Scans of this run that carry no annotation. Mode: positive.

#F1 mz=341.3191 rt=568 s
102.1363/33
152.0674/122
217.1971/49
229.1962/150
247.0582/103
259.2458/159
341.3209/999

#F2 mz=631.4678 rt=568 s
197.0810/256
371.2157/77
631.4679/999

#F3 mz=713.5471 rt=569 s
197.0809/193
203.1802/9
237.1078/16
263.1258/21
461.3961/17
468.4094/11
495.4422/10
496.4386/8
509.3576/8
517.4849/10
523.3933/8
681.5374/11
695.5478/16
713.5511/999

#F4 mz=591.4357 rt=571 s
197.0765/221
591.4313/999

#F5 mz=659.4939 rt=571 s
197.0802/144
641.6246/97
659.5002/999

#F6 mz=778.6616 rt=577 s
102.1274/42
193.0176/55
221.0489/189
237.0435/56
387.2857/87
461.2880/73
473.3278/323
489.3170/32
637.5258/76
725.6039/124
743.6231/999
760.6509/54
761.6221/112
778.6544/887

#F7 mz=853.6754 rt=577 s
59.0623/69
550.3362/7
765.6211/24
766.4883/24
793.5128/24
795.6513/101
802.6557/8
815.4985/25
853.6781/999

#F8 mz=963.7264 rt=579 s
291.2302/118
347.2569/20
655.4861/119
671.4888/6
673.4946/12
903.5385/10
963.7271/999

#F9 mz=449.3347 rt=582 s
59.0629/297
256.9993/26
388.9388/57
388.9987/41
389.0209/57
389.0613/24
431.0428/34
449.3369/999

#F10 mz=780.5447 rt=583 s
184.0705/61
194.0159/11
222.0481/15
451.2196/15
475.3294/21
575.4941/14
597.4817/53
721.4787/78
744.4587/70
744.6156/23
744.6440/12
745.6259/113
763.6378/19
780.5506/999

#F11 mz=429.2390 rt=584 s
103.1321/46
165.0918/130
327.9379/122
429.2425/999

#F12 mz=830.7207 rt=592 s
184.0740/225
264.2699/42
559.4789/97
571.4772/56
573.4940/115
575.4996/53
601.5183/96
647.4982/142
771.4940/205
771.5343/48
812.7838/334
812.8124/63
813.7186/45
830.7225/999

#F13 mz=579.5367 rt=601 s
253.2508/23
562.4064/104
579.5361/999

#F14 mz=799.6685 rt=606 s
279.1579/16
392.2906/32
756.5334/26
799.6777/999

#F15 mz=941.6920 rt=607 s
925.7572/273
941.6920/999

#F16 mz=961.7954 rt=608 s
876.7103/71
901.6697/143
901.7108/322
903.7497/215
903.7773/143
926.8204/581
961.7838/999

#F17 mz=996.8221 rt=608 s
121.1010/31
311.2461/74
651.5299/999
653.5395/143
671.4947/109
826.7027/161
851.6955/41
851.7296/266
853.7274/123
979.7700/263

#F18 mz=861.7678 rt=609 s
59.0637/10
562.4937/38
563.4963/25
564.5016/42
575.4971/12
590.5070/16
602.5359/12
607.5108/12
607.5543/16
760.5896/40
851.7214/37
861.7583/999

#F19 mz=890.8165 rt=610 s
60.0647/8
88.1124/73
100.1159/21
184.0677/15
583.8668/7
602.7967/20
807.5777/23
837.8113/31
890.8089/999

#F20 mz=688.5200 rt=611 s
89.0606/97
133.0892/59
503.3072/577
671.4954/999

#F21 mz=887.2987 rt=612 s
581.8299/259
582.8392/428
582.8768/11
583.8329/33
587.4969/33
597.5012/17
613.8683/17
613.8975/104
614.8580/11
614.8975/255
877.7322/99
887.3013/999

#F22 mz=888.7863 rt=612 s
59.0612/27
582.8328/63
583.8301/95
587.5140/11
614.8724/32
615.9064/38
871.7344/77
888.7821/999

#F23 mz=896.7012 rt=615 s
201.1632/10
239.2357/21
293.2263/30
311.2363/52
313.2741/43
551.5046/999
595.4702/17
623.5040/450
651.5369/12
879.7463/116

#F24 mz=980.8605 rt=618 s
88.1106/9
100.1129/53
291.2338/28
301.2144/17
623.4973/10
635.5460/12
652.5284/10
655.4846/43
672.5345/23
674.5088/21
895.7823/12
945.8094/34
963.7300/248
980.8613/999

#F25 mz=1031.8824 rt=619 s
100.1136/40
101.1191/13
822.4629/12
822.4933/6
864.5627/13
935.5639/39
936.5475/174
936.5883/11
946.7222/13
996.6363/27
996.6614/27
1014.6614/21
1031.8829/999

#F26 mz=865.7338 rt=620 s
59.0615/12
184.0701/10
778.6363/20
780.5239/20
805.5958/21
807.5677/85
853.7026/28
865.7314/999

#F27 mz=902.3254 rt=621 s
579.5272/55
597.8664/559
598.8718/55
600.5004/50
601.5177/376
602.5204/705
603.5319/277
604.5358/415
612.8846/45
613.8951/283
626.5252/40
628.5197/44
884.7645/102
902.3257/999

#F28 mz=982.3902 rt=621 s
88.1133/91
100.1136/59
101.1167/16
102.1294/24
281.0505/26
924.2975/59
924.3287/138
982.3835/999

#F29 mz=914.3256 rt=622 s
608.8664/33
609.8654/357
610.8738/385
611.8796/314
612.8851/157
613.8929/71
614.8962/10
914.3286/999

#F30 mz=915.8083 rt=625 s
609.8671/58
610.8735/654
611.8797/999
612.8855/722
613.8913/259
614.8955/34

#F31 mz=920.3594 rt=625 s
612.8823/16
613.8920/217
614.8957/519
615.8989/559
616.8972/34
920.3547/999

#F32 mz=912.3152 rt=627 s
606.8475/22
607.8546/204
608.8584/270
609.8635/275
610.8738/156
611.8812/98
612.8854/75
613.8896/36
912.3126/999

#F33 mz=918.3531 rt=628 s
612.8862/127
613.8926/999
614.8965/109
918.3527/921

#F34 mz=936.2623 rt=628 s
88.1150/9
102.1266/13
613.9058/49
614.9035/19
630.9445/10
876.1306/23
936.2689/999

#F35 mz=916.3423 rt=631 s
600.5099/9
601.5164/13
602.5215/27
610.8715/41
611.8790/401
612.8856/352
613.8924/138
614.8985/13
615.5361/16
616.5392/30
617.5449/21
618.5534/34
898.7920/17
916.3410/999

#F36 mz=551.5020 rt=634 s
109.0994/24
551.4982/999

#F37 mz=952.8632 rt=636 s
313.2509/155
341.3067/79
603.5330/181
605.5479/999
614.9014/86
625.5226/130
631.5630/155
646.9476/64
647.9658/92
651.5318/948
653.5475/778
679.5634/80
935.8089/746
949.8158/70

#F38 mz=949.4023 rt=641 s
611.8772/7
612.8881/172
613.8935/87
614.9053/6
642.9255/9
643.9381/26
644.9434/382
645.9485/185
646.9509/15
949.4053/999

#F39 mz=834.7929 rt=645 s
184.0732/890
535.5018/81
537.5248/663
561.5259/999
563.5345/178
575.5037/155
577.5251/226
589.5641/97
651.5166/61
817.7644/96
834.7830/759

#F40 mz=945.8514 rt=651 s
872.7735/999
945.8519/36

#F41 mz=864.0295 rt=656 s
563.5404/289
564.5433/646
565.5566/26
566.5558/61
576.5007/19
577.5203/121
578.5225/227
580.5345/26
589.5531/431
590.5580/999
592.5839/40
603.5216/17
618.5891/19
846.7991/205

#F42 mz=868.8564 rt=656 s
579.5350/292
580.5383/995
581.5417/999

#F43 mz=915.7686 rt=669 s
88.1133/15
610.8726/58
611.8802/135
830.5475/90
915.7786/999

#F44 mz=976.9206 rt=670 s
100.1128/50
976.9293/999

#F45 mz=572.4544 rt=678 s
88.1154/178
102.1269/361
185.1494/182
355.2977/126
413.2660/68
414.2747/999
430.9738/139
439.3990/94
449.2764/189
511.9340/202
512.1297/101

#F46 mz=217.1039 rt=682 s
98.9729/57
98.9805/29
157.0865/48
158.0115/108
200.1281/189
217.1033/999

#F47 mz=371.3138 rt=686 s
59.0623/545
88.1112/999
102.1273/717
129.0529/202
355.0687/334
371.3142/342

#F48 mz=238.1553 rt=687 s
88.1153/252
221.1627/50
238.1519/999

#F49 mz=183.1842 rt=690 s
123.0819/31
141.1075/165
165.9790/54
183.1865/999

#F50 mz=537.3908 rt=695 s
281.0491/26
282.0520/61
327.9699/40
477.1999/24
504.1187/37
520.1301/38
537.3926/999

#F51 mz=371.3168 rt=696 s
89.1152/82
104.9922/177
129.0520/98
129.0629/147
191.0254/537
244.9895/473
250.9731/137
284.2052/218
289.1220/147
294.2201/148
310.9596/305
311.0931/419
355.0646/325
371.3216/999

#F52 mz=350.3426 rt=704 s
88.1137/104
98.9841/56
100.1078/5
102.1310/39
113.0639/11
176.9875/44
254.9947/82
287.8919/61
297.9214/62
315.9308/64
332.9576/112
332.9997/61
350.3412/999

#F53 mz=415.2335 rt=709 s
88.1122/963
89.1172/333
103.1313/65
294.8754/330
294.9239/110
354.8865/483
379.9190/999
396.9344/128

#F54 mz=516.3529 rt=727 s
88.1120/11
177.1161/15
359.1964/54
471.3394/12
516.3568/999

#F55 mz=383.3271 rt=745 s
88.1118/7
256.9611/6
271.1508/51
301.1400/13
301.2172/19
322.9437/40
322.9927/135
323.2278/7
339.0060/57
383.3291/999

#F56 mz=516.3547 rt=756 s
516.1815/31
516.2058/132
516.2673/77
516.3057/62
516.3545/999
516.4205/232

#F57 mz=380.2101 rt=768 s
88.1127/22
98.9743/70
102.1276/330
234.9006/143
259.9390/450
279.0956/661
301.8758/81
319.8749/208
363.3030/178
380.2131/999

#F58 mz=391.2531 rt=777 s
57.0728/16
71.0874/27
113.1335/45
121.0281/18
149.0229/999
167.0340/180
261.1481/54
279.1597/150

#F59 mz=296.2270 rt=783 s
84.0805/89
149.0232/767
184.0172/656
279.1511/646
296.2311/999

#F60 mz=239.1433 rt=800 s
59.0495/35
80.9493/373
84.0784/84
89.1229/87
105.0345/283
155.0501/86
163.0753/999
180.9796/124
197.0919/194

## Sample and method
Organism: Rattus norvegicus
Treatment: 10 minutes exercise
Strain: low capacity runner (LCR)
Method: positive mode
Material: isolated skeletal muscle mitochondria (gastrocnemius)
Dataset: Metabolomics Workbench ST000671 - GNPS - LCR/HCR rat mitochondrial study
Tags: Metabolomics Workbench, ST000671, MS analysis
